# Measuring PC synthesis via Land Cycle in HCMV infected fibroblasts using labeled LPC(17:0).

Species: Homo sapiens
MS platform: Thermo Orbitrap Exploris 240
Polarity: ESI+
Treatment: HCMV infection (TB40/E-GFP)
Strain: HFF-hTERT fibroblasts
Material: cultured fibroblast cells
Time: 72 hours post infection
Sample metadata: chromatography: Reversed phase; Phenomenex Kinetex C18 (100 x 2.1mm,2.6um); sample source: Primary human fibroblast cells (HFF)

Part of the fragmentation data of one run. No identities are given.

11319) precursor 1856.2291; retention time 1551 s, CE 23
peak_mz  norm. int. %
152.5704  22
202.0781  100
228.9578  46
228.9725  58
286.3942  24
340.2465  20
566.3207  25
655.4104  21
960.0345  23

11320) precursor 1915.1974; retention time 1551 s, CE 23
peak_mz  norm. int. %
174.9538  15
202.0780  100
203.0861  22
207.6453  16
244.7215  18
262.4935  15
306.5098  18
308.9815  17
485.8432  17
712.5907  17
813.0518  20
898.5811  21
1578.8522  19

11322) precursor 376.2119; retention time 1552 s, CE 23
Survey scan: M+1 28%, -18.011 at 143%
peak_mz  norm. int. %
58.0606  22
77.0409  21
88.9782  46
91.0756  19
115.1393  28
202.0781  100
203.0807  20
337.7915  20

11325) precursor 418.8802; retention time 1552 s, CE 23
peak_mz  norm. int. %
52.0683  13
56.9641  13
57.9055  14
117.0445  13
126.9848  15
180.0881  13
202.0778  100
223.8893  14
228.9672  51
295.1864  13
295.3425  13

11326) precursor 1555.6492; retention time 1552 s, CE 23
peak_mz  norm. int. %
160.7866  21
167.4002  22
174.6830  25
202.0782  100
203.0827  30
241.2356  24
282.3551  21
287.0911  21
390.5042  22
541.5925  27
651.0070  23
683.7995  26
1389.6987  23

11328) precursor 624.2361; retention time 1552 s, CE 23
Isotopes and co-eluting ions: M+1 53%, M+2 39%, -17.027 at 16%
peak_mz  norm. int. %
124.0807  18
141.9091  16
202.0777  100
203.0686  19
203.0815  24
216.2031  18
228.9703  22
292.9021  18
360.1935  17
582.7447  19

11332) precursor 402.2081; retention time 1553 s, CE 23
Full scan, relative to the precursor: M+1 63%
peak_mz  norm. int. %
84.9604  100
159.9454  100
210.8482  97
384.4320  96

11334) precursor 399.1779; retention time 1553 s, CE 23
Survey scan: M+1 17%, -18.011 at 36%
peak_mz  norm. int. %
173.1165  2
228.9690  3
272.8932  3
312.3447  2
399.1776  100

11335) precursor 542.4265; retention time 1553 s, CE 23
peak_mz  norm. int. %
80.8830  25
86.0792  19
102.1346  20
134.0236  22
172.9584  24
228.9617  100
398.8611  25

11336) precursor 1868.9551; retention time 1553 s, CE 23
peak_mz  norm. int. %
161.0719  68
228.9697  95
274.1437  79
339.1972  73
377.9415  93
396.0646  84
664.2946  89
902.1699  78
903.1256  100
1292.7062  81
1612.5771  82

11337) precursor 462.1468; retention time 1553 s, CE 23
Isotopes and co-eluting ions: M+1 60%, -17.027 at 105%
peak_mz  norm. int. %
89.0848  85
98.1229  78
355.0992  100
371.3712  75
415.1147  89
437.4402  86
454.1196  84

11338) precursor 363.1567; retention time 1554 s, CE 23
peak_mz  norm. int. %
55.9401  20
72.0394  18
233.0549  27
363.1544  100

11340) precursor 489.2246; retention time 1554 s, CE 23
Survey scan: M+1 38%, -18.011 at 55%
peak_mz  norm. int. %
52.9249  5
73.9125  6
106.0965  5
133.0824  5
228.9699  6
261.7686  5
383.0153  5
428.0151  5
452.8809  6
489.2249  100

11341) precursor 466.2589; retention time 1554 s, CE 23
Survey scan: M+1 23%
peak_mz  norm. int. %
170.0120  48
202.0896  100
227.1469  41
228.9635  49

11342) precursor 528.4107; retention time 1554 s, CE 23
peak_mz  norm. int. %
60.9814  64
127.8977  64
160.9955  100
227.0382  73
248.7942  64
281.9907  65
284.1826  74
452.7620  67

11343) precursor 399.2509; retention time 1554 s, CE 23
peak_mz  norm. int. %
99.8684  100
160.1843  90
225.1722  86

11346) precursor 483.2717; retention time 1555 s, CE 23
peak_mz  norm. int. %
51.9808  96
53.9493  93
70.9822  95
91.9903  86
110.9367  94
202.7934  93
216.1124  94
329.7092  90
381.3056  100

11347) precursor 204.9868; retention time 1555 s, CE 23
peak_mz  norm. int. %
50.0800  14
88.9782  13
108.9933  15
132.9427  12
189.9989  14
204.9870  100

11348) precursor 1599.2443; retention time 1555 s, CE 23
peak_mz  norm. int. %
161.6059  69
168.3688  71
184.3853  77
228.9710  90
264.1612  85
277.4139  98
287.5358  77
306.6702  67
308.3236  75
360.2578  75
754.4775  85
777.7203  74
892.0013  100
1006.0001  82

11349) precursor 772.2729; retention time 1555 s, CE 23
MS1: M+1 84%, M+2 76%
peak_mz  norm. int. %
88.9785  77
95.9448  66
183.2288  61
208.1885  65
218.0283  64
228.9613  100

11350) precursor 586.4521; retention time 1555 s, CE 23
peak_mz  norm. int. %
62.6451  88
74.5863  100
79.2395  90
87.6485  94
88.3034  88
97.7817  87
109.4540  99

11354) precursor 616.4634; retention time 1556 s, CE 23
peak_mz  norm. int. %
103.8627  20
193.8498  19
228.9663  100
282.0041  19

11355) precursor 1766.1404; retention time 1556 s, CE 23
peak_mz  norm. int. %
200.0393  28
202.0894  50
228.9696  100
255.1025  27
337.4902  27
454.2039  28
559.3422  32
628.6260  31
1221.7568  32
1720.0355  37

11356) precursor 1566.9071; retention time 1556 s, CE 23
peak_mz  norm. int. %
353.4402  85
382.4353  83
563.7524  83
647.5389  83
1170.4194  100

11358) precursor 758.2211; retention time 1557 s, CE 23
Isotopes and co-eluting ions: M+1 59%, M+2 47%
peak_mz  norm. int. %
149.0455  12
221.0853  13
225.0436  14
239.0953  21
281.0509  43
295.1045  13
299.0618  100
341.0191  11
355.0706  46
359.0280  30
415.0358  43
429.0893  66
503.1075  72
758.2143  8

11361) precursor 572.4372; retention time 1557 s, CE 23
peak_mz  norm. int. %
78.8878  86
196.0528  92
198.2243  89
199.7643  78
228.9571  99
228.9701  100
236.1210  87
262.7970  83
334.1563  92
512.7919  96
554.5683  89

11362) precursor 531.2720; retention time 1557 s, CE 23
peak_mz  norm. int. %
82.9164  33
86.1119  38
92.9707  33
198.1792  39
270.3268  36
400.0077  36
444.1203  36
463.8106  34
463.8534  37
531.2717  100

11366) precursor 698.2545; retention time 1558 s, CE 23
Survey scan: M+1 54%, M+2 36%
peak_mz  norm. int. %
84.9201  85
203.2193  89
228.9635  88
230.8951  100
327.3352  82
334.0461  83
373.6685  86
624.2142  85
629.6142  86
645.3320  85

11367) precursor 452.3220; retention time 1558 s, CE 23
peak_mz  norm. int. %
76.0502  65
136.9561  66
150.0807  56
185.0400  78
200.0732  63
202.0896  100
212.1520  63
228.9675  82
234.2044  50
401.4730  72

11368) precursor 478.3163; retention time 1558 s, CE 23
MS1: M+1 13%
peak_mz  norm. int. %
65.0635  85
138.9025  96
143.9551  100
280.2964  89
378.6737  94

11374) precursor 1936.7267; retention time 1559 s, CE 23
peak_mz  norm. int. %
165.9834  49
175.5322  48
191.6242  49
202.0894  100
270.5095  48
283.6950  47
357.3044  47
396.3133  49
438.7012  41
667.5187  50
726.1746  47
865.9374  53
878.4232  49
1292.2355  50

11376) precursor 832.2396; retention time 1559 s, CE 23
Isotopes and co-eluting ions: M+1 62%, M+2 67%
peak_mz  norm. int. %
112.1440  10
146.0385  10
228.9692  15
233.8859  11
239.0959  17
281.0518  13
299.0606  26
355.0703  100
359.0313  12
387.1109  14
410.4948  11
415.0360  27
429.0899  16
692.4316  12

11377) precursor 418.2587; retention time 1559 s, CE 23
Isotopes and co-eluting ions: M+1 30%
peak_mz  norm. int. %
59.9391  78
88.9782  100
122.0601  78
269.7085  82
333.0890  76

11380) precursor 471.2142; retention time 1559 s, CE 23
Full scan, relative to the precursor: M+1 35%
peak_mz  norm. int. %
51.0659  10
59.0758  10
61.0198  10
124.1244  9
206.0660  10
250.1750  11
471.2144  100

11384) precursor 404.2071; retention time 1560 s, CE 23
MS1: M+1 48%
peak_mz  norm. int. %
83.9471  51
88.9785  59
133.1748  57
187.0210  52
202.0895  100
203.1684  47
228.9700  54

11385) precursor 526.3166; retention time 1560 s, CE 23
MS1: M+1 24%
peak_mz  norm. int. %
64.0277  28
78.9420  33
102.8930  29
161.8890  27
202.0894  55
225.0710  27
228.9713  100
331.3183  27
463.4631  30

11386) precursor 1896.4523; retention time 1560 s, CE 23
peak_mz  norm. int. %
163.4999  93
231.8788  89
372.1068  97
488.2585  100
911.7972  88
1168.4769  96
1887.4822  85

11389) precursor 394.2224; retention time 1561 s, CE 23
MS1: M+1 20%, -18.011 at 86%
peak_mz  norm. int. %
121.9407  100
137.0640  98
285.9808  99

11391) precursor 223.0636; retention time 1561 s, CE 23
peak_mz  norm. int. %
51.7518  25
54.8142  23
58.6685  23
67.3416  24
107.1438  25
111.6543  22
155.3120  23
192.5609  23
223.0636  100

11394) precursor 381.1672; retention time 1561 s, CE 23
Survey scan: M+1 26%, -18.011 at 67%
peak_mz  norm. int. %
61.9890  4
228.9653  7
243.1062  5
279.0341  5
381.1675  100

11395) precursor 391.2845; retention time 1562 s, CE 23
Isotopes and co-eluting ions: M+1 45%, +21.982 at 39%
peak_mz  norm. int. %
70.0216  97
97.8838  99
103.9008  95
145.0435  100
165.1985  87
242.2078  91
368.3669  99
388.1397  98

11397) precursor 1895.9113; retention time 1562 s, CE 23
peak_mz  norm. int. %
153.9179  81
222.7991  87
250.2092  74
969.0709  100
1074.0656  95
1538.9390  98
1548.5017  90

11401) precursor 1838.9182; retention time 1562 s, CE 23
peak_mz  norm. int. %
173.1310  30
179.4276  30
202.0895  51
203.0715  29
203.1813  31
228.9607  100
235.2151  30
269.9123  33
519.5722  36
538.5131  32
706.6719  33
1471.1123  32
1683.6605  34
1749.2947  34

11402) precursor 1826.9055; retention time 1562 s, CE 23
peak_mz  norm. int. %
193.7683  62
301.9197  71
389.9519  74
670.8268  76
708.6445  79
835.6058  64
1115.1918  67
1774.9059  100

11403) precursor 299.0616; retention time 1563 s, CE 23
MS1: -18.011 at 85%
peak_mz  norm. int. %
72.0533  18
79.9835  17
84.0785  22
228.9660  100
261.9928  17

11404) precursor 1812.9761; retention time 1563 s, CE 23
peak_mz  norm. int. %
164.3614  65
197.8230  65
202.0894  100
216.8955  66
309.5131  72
345.4871  73
362.0655  87
478.4741  70
560.8298  68
586.6738  78
668.5191  80
730.9670  67
733.4081  78
1754.7526  76

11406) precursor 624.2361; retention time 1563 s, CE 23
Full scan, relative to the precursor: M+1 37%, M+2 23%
peak_mz  norm. int. %
70.9026  76
269.2625  88
337.8834  100
583.2779  97

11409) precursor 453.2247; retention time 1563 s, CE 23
peak_mz  norm. int. %
52.0617  15
65.0589  17
74.0484  22
93.0924  16
128.9206  16
140.8948  18
202.0896  31
254.7993  20
386.2586  18
439.7395  18
453.2263  100

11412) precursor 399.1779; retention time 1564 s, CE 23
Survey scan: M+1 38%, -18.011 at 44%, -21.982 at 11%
peak_mz  norm. int. %
223.8055  2
262.8457  2
367.2229  2
399.1775  100

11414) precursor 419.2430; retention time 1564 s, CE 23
peak_mz  norm. int. %
64.0098  47
78.3345  53
97.3489  41
113.6913  50
118.2874  45
144.4021  46
144.4112  47
149.6714  54
167.3628  53
202.0895  100
287.5030  41
324.3954  49

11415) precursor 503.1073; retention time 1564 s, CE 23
peak_mz  norm. int. %
59.9582  30
120.8975  31
149.0450  39
281.0509  50
299.0620  100
415.0367  80
466.4195  31
495.9489  36

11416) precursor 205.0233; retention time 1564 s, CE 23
peak_mz  norm. int. %
138.9628  7
202.0896  15
205.0233  100

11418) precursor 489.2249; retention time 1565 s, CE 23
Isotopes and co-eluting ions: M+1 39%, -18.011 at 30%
peak_mz  norm. int. %
53.8998  6
72.0114  5
89.9598  6
489.2256  100

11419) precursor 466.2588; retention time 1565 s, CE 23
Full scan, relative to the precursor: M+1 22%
peak_mz  norm. int. %
61.9954  99
65.9196  93
179.1800  91
207.9036  99
220.7517  94
283.7302  100
438.3854  96

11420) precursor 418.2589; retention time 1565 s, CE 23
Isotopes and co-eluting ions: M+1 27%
peak_mz  norm. int. %
88.9617  38
156.9424  31
215.9543  36
228.9581  75
228.9739  100
241.9119  35
354.0753  37

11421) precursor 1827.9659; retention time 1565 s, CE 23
peak_mz  norm. int. %
163.9117  82
170.9074  87
190.6964  76
254.6946  77
259.1172  77
353.3267  95
357.4333  100
676.3609  88
949.4221  86
990.3055  92
1211.4747  90

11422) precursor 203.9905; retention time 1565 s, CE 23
peak_mz  norm. int. %
47.9537  13
77.9048  12
88.9782  18
111.0679  12
111.1116  13
202.0895  24
203.9906  100

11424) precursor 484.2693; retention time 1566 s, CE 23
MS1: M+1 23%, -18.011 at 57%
peak_mz  norm. int. %
57.9309  24
70.9661  24
78.9019  26
118.0776  26
129.1362  28
132.0814  26
167.7913  29
231.0454  25
258.1834  26
375.2202  26
484.2751  100

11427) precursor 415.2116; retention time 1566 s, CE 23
peak_mz  norm. int. %
61.9644  86
83.8713  97
87.9819  99
88.9336  77
111.8472  81
121.8411  85
127.9010  76
129.1272  100
129.9283  72
344.9744  99
383.9304  91

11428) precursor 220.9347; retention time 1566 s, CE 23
peak_mz  norm. int. %
85.0416  22
85.9500  22
90.9768  100
99.9323  22
107.9234  23
168.9991  25
202.0780  100

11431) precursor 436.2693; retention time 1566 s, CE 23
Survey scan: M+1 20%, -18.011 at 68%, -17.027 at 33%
peak_mz  norm. int. %
69.0976  17
86.9278  17
103.9731  20
181.1408  19
202.0781  100
237.7628  17
286.6949  19
314.9533  17
364.3726  21
431.1348  18

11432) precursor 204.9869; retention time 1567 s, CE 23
peak_mz  norm. int. %
54.0518  13
88.9783  26
119.0413  14
176.9923  17
202.0778  69
204.9870  100

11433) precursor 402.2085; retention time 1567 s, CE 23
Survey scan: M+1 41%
peak_mz  norm. int. %
67.0588  14
77.9722  15
118.9832  15
143.0725  16
202.0777  100
203.0817  15
228.9665  71
380.2493  14

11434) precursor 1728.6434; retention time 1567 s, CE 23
peak_mz  norm. int. %
202.0778  100
389.0016  21
620.3287  20
674.3238  19
760.9135  27
833.4097  20
1002.4172  19
1244.0441  24
1337.5646  20

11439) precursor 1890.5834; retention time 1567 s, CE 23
peak_mz  norm. int. %
200.8283  14
202.0780  100
221.5054  16
241.6667  14
244.6292  16
262.2205  15
269.4660  17
427.8763  19
477.9106  16
1432.7253  15

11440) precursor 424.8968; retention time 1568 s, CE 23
peak_mz  norm. int. %
83.1006  23
182.1746  21
202.0779  100
226.9964  21
330.2737  21

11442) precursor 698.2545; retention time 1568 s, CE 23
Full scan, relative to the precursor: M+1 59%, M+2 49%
peak_mz  norm. int. %
168.9396  17
202.0782  100
228.9627  26
228.9749  18
295.1042  22
316.3362  18
328.2450  15
329.1289  15
369.1223  20
405.7089  18
440.4835  17
601.9241  22
615.9683  22

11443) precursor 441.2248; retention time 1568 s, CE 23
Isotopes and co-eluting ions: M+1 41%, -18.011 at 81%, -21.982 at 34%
peak_mz  norm. int. %
51.9669  4
86.0045  3
131.8568  4
134.0070  3
137.9387  3
146.1096  4
202.0780  13
288.0187  4
304.9417  4
435.2637  3
441.2250  100

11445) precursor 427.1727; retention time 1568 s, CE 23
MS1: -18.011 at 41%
peak_mz  norm. int. %
59.0853  19
85.9339  20
195.2229  16
202.0778  100
228.9597  18
274.8702  16
391.8215  19
427.1724  87

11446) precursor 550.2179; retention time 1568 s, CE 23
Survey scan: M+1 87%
peak_mz  norm. int. %
75.0142  13
85.0040  13
88.9782  13
121.9754  14
128.9367  11
202.0778  100
240.9192  12
254.9900  14
426.3061  14
505.2216  16

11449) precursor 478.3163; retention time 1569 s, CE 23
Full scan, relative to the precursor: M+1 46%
peak_mz  norm. int. %
67.3853  100
80.3344  87
112.1104  91
114.1402  99
287.5642  91

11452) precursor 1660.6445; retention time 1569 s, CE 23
peak_mz  norm. int. %
166.7502  82
279.8715  100
295.5560  97
428.9169  90
474.6520  91
534.7615  90
814.3865  94
1113.6986  96
1335.3676  90
1364.0918  85
1447.0858  96

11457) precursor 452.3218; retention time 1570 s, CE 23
peak_mz  norm. int. %
73.9884  96
88.9783  100
132.8798  95
228.9685  99

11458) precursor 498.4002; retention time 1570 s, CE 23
peak_mz  norm. int. %
96.2047  81
98.1677  81
183.3719  100
187.5011  81
248.0462  83
258.7710  86

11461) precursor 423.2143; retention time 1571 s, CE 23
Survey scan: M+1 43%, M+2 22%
peak_mz  norm. int. %
54.7671  5
64.4035  6
65.6729  5
67.2037  5
157.0365  6
242.5029  6
423.2137  100

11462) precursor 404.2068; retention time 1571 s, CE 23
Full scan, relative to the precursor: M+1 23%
peak_mz  norm. int. %
144.8126  74
228.9615  100
266.0953  78
292.8612  72
301.0238  69
325.2939  65

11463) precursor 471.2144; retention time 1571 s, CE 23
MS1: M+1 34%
peak_mz  norm. int. %
62.0059  12
78.0373  14
78.0517  13
87.1148  15
110.1497  12
163.0234  13
276.1830  12
396.4841  14
421.5048  13
471.2136  100

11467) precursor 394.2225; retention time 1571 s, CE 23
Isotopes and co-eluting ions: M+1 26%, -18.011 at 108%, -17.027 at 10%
peak_mz  norm. int. %
88.9781  98
323.6804  92
327.4005  100

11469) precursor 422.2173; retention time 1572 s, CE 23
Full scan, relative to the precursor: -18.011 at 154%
peak_mz  norm. int. %
58.0360  86
79.9051  87
228.9599  77
274.2036  83
300.0394  100

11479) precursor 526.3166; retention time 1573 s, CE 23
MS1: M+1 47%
peak_mz  norm. int. %
62.9721  80
108.9545  100
121.0583  84
167.2117  93

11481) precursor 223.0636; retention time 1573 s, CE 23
peak_mz  norm. int. %
86.8875  20
137.9600  25
202.0894  39
223.0635  100

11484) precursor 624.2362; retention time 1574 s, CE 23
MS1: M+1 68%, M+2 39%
peak_mz  norm. int. %
143.8448  81
169.9198  100
478.5335  92
528.6094  80
571.3146  90

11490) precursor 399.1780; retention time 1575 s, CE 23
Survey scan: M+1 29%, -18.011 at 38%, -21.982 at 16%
peak_mz  norm. int. %
82.9078  2
130.0627  2
399.1778  100

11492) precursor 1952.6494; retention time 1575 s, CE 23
peak_mz  norm. int. %
224.6705  24
228.9661  100
232.9694  24
258.2384  25
292.1452  22
416.7491  27
461.3196  29
580.1282  30
746.4263  31
774.2131  29
863.6747  32
1796.7291  31

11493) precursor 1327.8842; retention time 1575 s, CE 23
peak_mz  norm. int. %
202.0894  100
263.0719  70
294.0845  68
390.6779  68
402.0823  63
919.8648  71

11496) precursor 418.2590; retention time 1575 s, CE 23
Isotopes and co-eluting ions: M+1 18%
peak_mz  norm. int. %
83.9932  72
118.0240  71
228.9696  100
260.0268  73
294.3228  67

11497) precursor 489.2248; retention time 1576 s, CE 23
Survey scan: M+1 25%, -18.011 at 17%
peak_mz  norm. int. %
73.0580  4
73.8743  5
76.8779  4
83.9171  4
88.9781  5
88.9894  4
116.0257  5
186.2174  4
209.2149  5
228.9673  6
237.9170  4
247.1974  4
386.4367  4
489.2249  100

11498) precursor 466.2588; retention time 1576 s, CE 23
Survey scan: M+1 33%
peak_mz  norm. int. %
69.0290  60
87.8933  55
88.9777  60
122.9097  63
161.9107  63
168.0399  63
228.9665  100
339.1184  60
382.7457  60
422.4446  77

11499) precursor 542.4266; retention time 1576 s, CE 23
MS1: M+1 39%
peak_mz  norm. int. %
72.0731  94
149.9452  100
172.1051  98
209.0185  99

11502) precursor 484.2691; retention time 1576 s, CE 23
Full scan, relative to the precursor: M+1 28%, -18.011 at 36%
peak_mz  norm. int. %
54.0143  19
72.8822  17
88.9784  22
100.0171  19
228.9666  100
334.8334  19
484.2754  70

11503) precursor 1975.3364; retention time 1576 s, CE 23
peak_mz  norm. int. %
173.2863  80
180.1709  100
245.8735  83
250.2399  79
257.5517  77
318.4995  78
327.3144  82
612.0505  87
685.0042  80
947.8034  83
1121.4528  98
